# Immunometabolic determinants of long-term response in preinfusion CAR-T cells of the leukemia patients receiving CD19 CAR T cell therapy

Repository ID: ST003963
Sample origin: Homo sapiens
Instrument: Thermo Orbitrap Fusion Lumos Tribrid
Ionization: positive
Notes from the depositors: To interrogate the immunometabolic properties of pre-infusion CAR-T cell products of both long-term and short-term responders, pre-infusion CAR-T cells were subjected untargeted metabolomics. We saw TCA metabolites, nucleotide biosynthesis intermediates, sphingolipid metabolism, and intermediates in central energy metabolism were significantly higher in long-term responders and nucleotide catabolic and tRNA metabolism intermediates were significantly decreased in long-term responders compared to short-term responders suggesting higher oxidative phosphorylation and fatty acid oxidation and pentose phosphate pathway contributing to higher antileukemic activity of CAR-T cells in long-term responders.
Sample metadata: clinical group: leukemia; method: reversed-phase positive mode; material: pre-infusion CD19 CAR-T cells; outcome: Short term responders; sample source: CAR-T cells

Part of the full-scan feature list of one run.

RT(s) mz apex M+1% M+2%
3 268.2456 8.4e6 17 2
8 149.0449 5.3e6 - -
8 167.0554 3.4e6 - -
11 136.0617 7.3e6 - -
11 118.0862 1.9e6 - -
15 199.1693 2.8e6 - -
17 143.0815 1.8e6 - -
17 141.9586 5.3e6 - -
20 124.0523 1.8e6 - -
20 123.0553 1.8e6 - -
22 241.1984 1.9e6 - -
25 123.0553 2.0e6 - -
26 131.1178 2.1e6 - -
26 118.0862 1.8e6 7 -
31 124.0523 1.9e6 - -
35 124.0523 2.0e6 - -
37 159.1127 1.7e6 - -
40 131.1178 2.0e6 - -
41 123.0553 2.0e6 - -
43 131.1178 2.3e6 8 -
43 118.0862 1.9e6 - -
44 123.0553 1.8e6 - -
46 132.9981 4.2e6 - -
47 200.9730 2.5e6 25 24
47 156.0142 1.9e6 12 18
48 128.0192 4.7e7 3 15
48 110.0086 2.3e7 3 15
48 151.0353 9.5e6 3 14
48 129.0200 6.0e6 8 4
48 132.9981 5.5e6 14 14
48 111.0094 3.1e6 8 -
48 218.9836 2.6e6 - -
49 105.0033 8.3e6 15 19
49 125.9863 4.1e6 - -
49 146.0299 2.1e6 11 17
49 102.9702 1.9e6 - -
49 158.0028 1.6e6 - -
50 245.2296 2.3e6 - -
51 272.9445 4.2e6 13 13
51 408.9194 3.3e6 17 -
51 476.9068 2.4e6 - -
51 340.9319 2.2e6 - -
51 204.9569 2.1e6 - -
51 612.8817 2.1e6 - -
51 544.8944 2.1e6 - -
51 748.8564 2.0e6 - -
51 680.8691 2.0e6 - -
51 288.9219 1.8e6 - -
51 816.8443 1.8e6 - -
52 884.8311 1.7e6 - -
54 1220.7557 3.5e6 36 -
54 1002.8008 2.4e6 41 -
54 1156.1114 1.7e6 - -
55 668.8703 2.6e7 13 -
55 1042.8003 2.5e7 19 4
55 736.8578 2.4e7 13 -
55 804.8449 2.3e7 15 -
55 1110.7872 1.8e7 17 -
55 940.8193 1.8e7 20 -
55 1008.8065 1.6e7 14 -
55 600.8829 1.5e7 10 -
55 778.8383 1.2e7 20 -
55 1076.7932 1.2e7 16 -
55 846.8254 1.2e7 21 -
55 1178.7741 1.1e7 22 -
55 1144.7800 9.2e6 22 -
55 1246.7618 8.4e6 22 -
55 982.7999 7.6e6 26 -
55 1212.7663 7.5e6 25 -
55 703.3658 6.8e6 - -
55 771.3531 6.7e6 - -
55 1050.7870 6.3e6 25 -
55 669.3721 6.0e6 56 -
55 737.3595 5.9e6 55 -
55 1314.7487 5.9e6 - -
55 805.3465 5.7e6 61 -
55 975.3147 5.5e6 131 -
55 941.3211 5.0e6 71 -
55 1382.7358 4.9e6 - -
55 1043.3021 4.8e6 99 -
55 1118.7740 4.6e6 36 -
55 1111.2886 4.6e6 67 -
55 635.3782 4.2e6 - -
55 1348.7409 4.1e6 - -
55 1152.7682 4.0e6 40 -
55 711.3526 3.7e6 74 -
55 881.3208 3.7e6 66 -
55 1288.7425 3.5e6 37 -
55 956.7934 3.4e6 27 -
55 677.3589 3.4e6 70 -
55 847.3273 3.3e6 78 -
55 1179.2760 3.2e6 74 -
55 949.3077 3.2e6 70 -
55 997.4751 3.2e6 - -
55 601.3847 3.0e6 51 -
55 1213.2698 3.0e6 - -
55 1020.1385 2.8e6 - -
55 1161.4362 2.8e6 - -
55 1025.4627 2.8e6 - -
55 1093.4504 2.7e6 - -
55 1416.7285 2.6e6 - -
55 1065.4622 2.5e6 - -
55 1116.1116 2.4e6 - -
55 1356.7288 2.3e6 37 -
55 1085.2822 2.2e6 - -
55 1315.2506 2.2e6 - -
55 1119.2759 2.1e6 82 -
55 221.1513 2.0e6 - -
55 1184.0991 2.0e6 - -
55 1322.7355 1.9e6 - -
55 1153.2690 1.9e6 86 -
55 980.1376 1.9e6 - -
55 1043.1346 1.8e6 - -
55 1262.7357 1.7e6 - -
55 1424.7174 1.7e6 - -
55 952.1509 1.6e6 - -
55 1274.7483 1.6e6 45 -
55 1320.0733 1.6e6 - -
55 1492.7042 1.6e6 - -
55 430.9139 1.2e8 7 2
55 702.8639 1.1e8 13 4
55 770.8511 9.9e7 12 4
55 838.8383 9.5e7 14 5
55 634.8764 8.8e7 9 3
55 566.8889 8.2e7 9 3
55 498.9016 7.5e7 9 3
55 362.9265 7.1e7 6 2
55 906.8258 6.5e7 14 5
55 974.8132 4.2e7 17 4
55 872.8322 2.1e7 15 -
55 294.9391 1.8e7 6 -
55 744.8452 1.7e7 18 -
55 676.8574 1.5e7 15 -
55 710.8509 1.4e7 19 -
55 718.8378 1.4e7 17 10
55 786.8252 1.3e7 16 9
55 854.8124 1.3e7 21 -
55 812.8322 1.2e7 25 -
55 880.8198 1.2e7 20 -
55 642.8634 1.2e7 15 -
55 650.8505 1.2e7 14 9
55 914.8128 1.1e7 19 -
55 922.7998 1.0e7 20 11
55 948.8069 9.6e6 23 -
55 608.8714 8.6e6 17 -
55 1016.7941 7.5e6 22 -
55 990.7868 7.4e6 26 -
55 1084.7809 7.0e6 - -
55 907.3274 6.6e6 139 -
55 873.3340 6.2e6 - -
55 1280.7541 6.1e6 - -
55 839.3400 5.7e6 - -
55 1009.3085 5.2e6 - -
55 1077.2956 4.8e6 - -
55 752.8316 4.8e6 - -
55 1058.7739 4.7e6 22 -
55 745.3466 4.2e6 69 -
55 1145.2828 4.0e6 - -
55 820.8190 3.8e6 23 -
55 684.8442 3.7e6 32 -
55 813.3340 3.6e6 84 -
55 779.3400 3.6e6 68 -
55 1126.7615 3.5e6 - -
55 574.8759 3.4e6 - -
55 915.3146 3.2e6 67 -
55 1186.7613 3.2e6 43 -
55 1254.7486 3.1e6 61 -
55 888.8061 3.1e6 - -
55 983.3018 2.9e6 67 -
55 643.3653 2.8e6 65 -
55 1048.1256 2.7e6 - -
55 1194.7480 2.6e6 35 -
55 1051.2889 2.3e6 67 -
55 1206.7620 2.3e6 - -
55 1024.7808 2.2e6 75 -
55 1017.2958 2.2e6 75 -
55 1281.2570 2.1e6 - -
55 1390.7228 1.9e6 - -
55 467.1021 1.8e6 42 -
55 567.3908 1.8e6 - -
55 1092.7677 1.7e6 - -
55 1048.4597 1.6e6 - -
56 226.9516 2.3e8 3 1
56 158.9640 3.7e7 - -
56 242.9255 2.8e7 4 9
56 446.8879 2.0e7 7 7
56 378.9004 1.2e7 - -
56 582.8630 1.2e7 10 8
56 514.8754 1.2e7 8 7
56 178.2830 4.3e6 - -
56 310.9130 4.0e6 - -
56 656.8376 3.7e6 - -
56 609.3715 1.8e6 78 -
56 462.8619 1.8e6 - -
57 393.0834 1.6e7 29 19
57 730.8117 1.5e7 - -
57 594.8368 1.5e7 - -
57 662.8243 1.4e7 - -
57 322.8869 1.2e7 - -
57 526.8494 1.1e7 - -
57 866.7862 1.0e7 - -
57 760.8221 1.0e7 - -
57 436.8799 9.0e6 - -
57 828.8095 8.5e6 - -
57 504.8676 8.3e6 - -
57 458.8620 7.2e6 - -
57 254.8994 7.1e6 - -
57 299.0440 5.7e6 - -
57 896.7965 5.3e6 - -
57 390.8744 4.4e6 - -
57 368.8923 4.2e6 - -
57 277.0619 4.1e6 - -
57 572.8548 3.8e6 - -
57 219.0828 3.3e6 - -
57 765.8378 3.1e6 - -
57 697.8498 2.8e6 - -
57 174.9380 2.5e6 - -
57 663.8562 2.5e6 - -
57 731.8441 2.4e6 - -
57 1032.7697 2.3e6 - -
57 833.8240 2.1e6 - -
57 901.8121 1.7e6 - -
57 734.8124 1.7e6 - -
57 261.0880 5.7e7 8 4
57 283.0699 3.9e7 7 -
57 420.8852 1.2e7 - -
57 692.8347 1.1e7 - -
57 624.8475 9.6e6 - -
57 300.9050 9.4e6 - -
57 556.8601 9.0e6 - -
57 488.8727 8.8e6 - -
57 232.9175 8.6e6 - -
57 175.1190 5.0e6 - -
57 186.9120 2.7e6 - -
57 207.9721 2.0e6 - -
58 164.9299 4.1e7 - -
58 239.1061 3.6e7 8 4
58 216.9227 2.0e7 - -
58 203.0525 9.1e6 - -
58 218.9198 6.5e6 - -
58 180.9041 5.6e6 - -
58 244.8706 3.2e6 - -
58 480.8418 1.6e6 - -
58 206.0552 1.6e6 - -
58 142.9481 2.6e7 - -
58 222.8887 1.0e7 - -
58 280.8473 7.5e6 - -
58 342.8475 7.1e6 - -
58 284.8888 5.7e6 - -
58 256.8208 5.6e6 - -
58 282.8444 5.5e6 - -
58 340.8029 5.3e6 - -
58 398.7615 5.1e6 - -
58 338.8059 5.0e6 - -
58 403.0287 4.6e6 - -
58 224.8858 3.1e6 - -
58 400.8060 3.0e6 - -
58 169.9858 2.5e6 - -
58 422.7880 2.4e6 - -
58 480.7467 2.4e6 - -
58 341.0286 2.2e6 - -
58 344.8445 2.2e6 - -
58 402.8030 1.9e6 - -
58 238.8627 1.9e6 - -
58 522.9874 1.8e6 - -
58 424.7851 1.6e6 - -
59 262.9069 1.0e7 - -
59 404.8477 3.8e6 - -
59 320.8656 3.8e6 - -
59 184.0734 3.6e6 - -
59 462.8066 1.9e6 - -
59 104.1070 6.2e6 5 -
59 382.8657 6.0e6 - -
60 502.8248 2.8e6 - -
60 622.7835 2.5e6 - -
60 123.0552 1.7e6 - -
60 742.7421 1.6e6 - -
61 205.0682 8.3e6 6 -
61 148.0605 4.7e6 6 -
61 643.0000 2.3e6 - -
61 130.0498 2.1e6 - -
61 124.0523 1.7e6 - -
61 297.1593 1.6e6 - -
62 403.0823 8.5e6 13 3
62 501.0594 5.0e6 16 3
62 523.0412 4.0e6 16 4
62 258.1101 3.4e6 8 -
62 162.1124 2.0e6 - -
62 133.0494 1.9e6 8 -
62 381.1004 1.0e8 14 3
62 268.2456 7.2e6 - -
62 397.0742 5.1e6 13 7
62 179.0551 3.2e6 7 3
62 417.1716 2.9e6 14 -
62 761.1933 2.6e6 29 10
62 739.2116 2.5e6 31 -
62 506.1716 2.0e6 23 -
62 783.1753 1.7e6 24 -
63 118.0862 1.0e7 5 -
63 359.1185 4.0e6 13 -
63 376.1450 3.4e6 13 -
65 149.0449 1.9e6 - -
65 123.0553 1.8e6 - -
67 132.0767 1.7e6 - -
67 124.0523 2.1e6 - -
69 116.0705 1.4e7 6 -
69 124.0523 2.1e6 - -
69 123.0553 2.0e6 - -
70 427.0952 1.8e6 19 35
72 131.1178 1.8e6 - -
73 324.0593 9.1e6 10 2
73 346.0412 2.6e6 10 -
73 485.0643 2.0e6 14 -
73 199.1693 1.6e6 - -
73 666.1756 1.8e6 24 8
73 112.0504 1.6e6 - -
74 365.1056 1.1e8 14 3
74 360.1504 1.5e7 14 3
74 381.0793 4.8e6 14 7
74 707.2217 3.2e6 30 -
74 127.0389 3.1e6 9 -
74 325.1131 2.7e6 12 -
74 343.1237 1.6e6 11 -
77 123.0553 2.0e6 - -
80 124.0523 2.2e6 - -
80 560.0788 2.8e6 16 6
81 123.0553 1.9e6 - -
81 241.1984 1.8e6 - -
82 131.1178 2.0e6 - -
84 136.0619 4.9e6 - -
84 124.0523 2.1e6 - -
86 123.0553 1.8e6 - -
87 152.0567 5.9e6 6 1
87 325.0433 7.6e6 9 2
87 347.0252 4.5e6 10 -
90 126.1364 3.4e8 6 1
90 148.1184 2.9e6 - -
91 125.1304 6.3e6 - -
91 118.0862 2.5e6 6 -
92 370.0524 3.7e6 12 -
92 124.0524 2.1e6 - -
93 348.0705 1.0e8 11 2
93 136.0617 7.8e6 6 -
93 695.1332 2.0e6 - -
94 364.0654 1.3e7 10 2
94 192.1595 1.2e7 9 -
94 204.1229 4.0e6 9 -
94 349.0544 2.4e6 10 -
94 152.0567 2.0e6 - -
94 157.0971 1.9e6 7 -
94 711.1282 1.8e6 - -
94 308.0913 1.3e7 11 4
95 137.0457 2.0e7 5 -
95 159.0277 2.3e6 - -
96 123.0553 9.6e6 7 -
98 141.9586 2.3e6 - -
99 158.9613 2.0e6 - -
103 219.0413 2.2e7 7 2
103 214.0859 9.0e6 8 2
103 446.0230 2.1e6 - -
107 118.0862 2.2e6 - -
111 364.0655 2.8e6 11 -
111 124.0523 2.6e6 - -
114 131.1178 2.0e6 - -
117 308.0913 2.8e6 12 5
119 124.0523 2.4e6 - -
122 137.0457 6.9e6 6 -
123 143.0815 1.6e6 - -
125 219.0413 1.7e7 7 2
126 214.0859 8.5e6 7 2
126 124.0523 2.4e6 - -
127 446.0231 2.0e6 - -
127 118.0862 2.3e6 - -
128 123.0553 2.7e6 - -
133 124.0523 2.7e6 - -
134 123.0553 2.5e6 - -
134 130.0498 2.6e6 - -
142 131.1178 2.1e6 - -
150 124.0523 2.3e6 - -
150 123.0553 2.2e6 - -
158 124.0523 2.3e6 - -
161 299.0302 1.6e6 11 11
162 104.0421 2.1e6 - -
162 283.0577 2.7e6 11 -
162 105.0484 2.4e6 - -
163 104.0421 2.3e6 - -
164 124.0523 2.5e6 - -
164 123.0553 2.4e6 - -
165 105.0484 1.9e6 - -
170 224.0634 2.2e6 - -
173 124.0523 2.3e6 - -
175 245.2296 4.4e6 - -
175 227.2191 1.8e6 - -
177 124.0523 2.5e6 - -
177 123.0553 2.0e6 - -
180 131.1178 2.0e6 - -
180 299.0619 5.5e6 20 14
180 281.0511 2.6e6 - -
183 307.0834 4.0e6 22 -
185 132.1018 1.7e6 7 -
